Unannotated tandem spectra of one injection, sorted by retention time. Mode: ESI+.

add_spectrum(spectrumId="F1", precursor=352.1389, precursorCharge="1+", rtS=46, ions=[(190.0848, 27), (210.1112, 11), (262.1054, 133), (268.1372, 8), (275.1382, 14), (292.1164, 16), (293.1479, 21), (300.8065, 8), (311.1581, 149), (334.1273, 9), (352.1376, 1000)])

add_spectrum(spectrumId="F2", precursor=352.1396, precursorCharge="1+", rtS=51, ions=[(78.9626, 9), (92.0987, 10), (190.0845, 26), (262.1049, 133), (275.1374, 23), (292.1155, 13), (293.1480, 30), (306.8216, 13), (311.1585, 179), (352.1378, 1000)])

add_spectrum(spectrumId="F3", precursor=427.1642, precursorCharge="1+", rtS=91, ions=[(77.9003, 21), (113.8488, 17), (181.0836, 350), (217.1194, 25), (224.0529, 44), (225.0737, 303), (250.1776, 20), (265.1154, 34), (278.0627, 24), (296.0738, 148), (314.0847, 236), (314.1716, 22), (331.0406, 20), (337.1395, 88), (343.1652, 35), (409.1548, 85), (427.1682, 1000)])

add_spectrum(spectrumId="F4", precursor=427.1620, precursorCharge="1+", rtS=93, ions=[(139.0401, 23), (181.0835, 694), (183.1490, 45), (211.1440, 27), (224.0525, 40), (225.0735, 676), (265.1144, 49), (296.0745, 133), (314.0850, 235), (337.1363, 95), (343.1652, 49), (362.9822, 32), (381.1138, 29), (405.4388, 25), (409.1572, 96), (427.1674, 1000)])

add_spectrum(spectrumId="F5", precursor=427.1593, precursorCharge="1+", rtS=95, ions=[(120.0806, 27), (181.0836, 1000), (217.1183, 40), (224.0513, 41), (225.0734, 881), (265.1155, 34), (296.0742, 98), (314.0846, 164), (337.1351, 58), (343.1631, 26), (409.1561, 63)])

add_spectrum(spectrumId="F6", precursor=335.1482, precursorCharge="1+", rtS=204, ions=[(83.0492, 38), (85.0285, 92), (99.0439, 42), (111.0808, 27), (121.0649, 38), (125.0596, 73), (127.0392, 222), (132.9894, 27), (135.0801, 30), (139.0394, 179), (139.0753, 93), (167.0337, 45), (181.1218, 81), (191.1064, 115), (193.0877, 30), (205.0862, 460), (209.1173, 364), (217.0864, 118), (219.1012, 89), (223.0970, 326), (241.8502, 27), (245.0808, 101), (263.0913, 70), (275.1285, 63), (277.8141, 28), (299.1274, 73), (317.1373, 188), (335.1465, 1000)])

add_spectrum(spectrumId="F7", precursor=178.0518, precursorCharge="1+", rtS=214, ions=[(88.0215, 129), (91.0542, 177), (97.9914, 255), (116.0019, 223), (119.0492, 1000), (163.9193, 67), (174.0675, 201)])

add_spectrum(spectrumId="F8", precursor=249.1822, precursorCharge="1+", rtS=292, ions=[(84.9599, 173), (96.0173, 55), (143.9971, 134), (249.1829, 1000)])

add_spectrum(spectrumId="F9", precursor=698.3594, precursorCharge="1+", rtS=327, ions=[(122.1227, 67), (184.1674, 62), (188.9224, 58), (221.8704, 64), (282.1081, 68), (391.0700, 94), (509.4531, 75), (523.1639, 163), (579.2300, 310), (635.2903, 1000), (653.2995, 320)])

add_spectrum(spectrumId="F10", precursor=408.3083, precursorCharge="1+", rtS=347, ions=[(81.0187, 1000), (89.0597, 24), (94.0264, 385), (95.0343, 43), (108.0420, 118), (122.0577, 88), (123.0655, 25), (136.0735, 114), (137.0813, 32), (150.0889, 164), (151.0973, 23), (164.1048, 152), (178.1203, 190), (192.1360, 113), (206.1155, 37), (206.1517, 166), (220.1678, 63), (221.1752, 304), (236.1619, 103), (248.1622, 69), (250.1779, 954), (266.1729, 138), (362.3045, 33)])

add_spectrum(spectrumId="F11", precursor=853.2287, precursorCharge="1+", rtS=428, ions=[(91.0574, 302), (185.7762, 55), (285.0098, 103), (286.0103, 62), (287.0090, 85), (288.0064, 55), (357.0692, 148), (358.0706, 90), (361.0266, 104), (547.4248, 64), (825.9533, 65), (853.2255, 1000)])

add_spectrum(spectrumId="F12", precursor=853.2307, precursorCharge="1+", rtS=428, ions=[(91.0574, 228), (286.0098, 98), (287.0080, 90), (301.0597, 70), (302.0600, 55), (355.0716, 57), (356.0717, 71), (357.0688, 139), (358.0700, 67), (359.0664, 60), (361.0274, 66), (362.0284, 62), (363.0259, 49), (458.9855, 50), (578.1388, 46), (602.1420, 60), (712.2793, 54), (853.2260, 1000)])

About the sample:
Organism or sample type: Bacillus subtilis
Acquired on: Q Exactive
Dataset: Bacillus-Fungus interaction IV
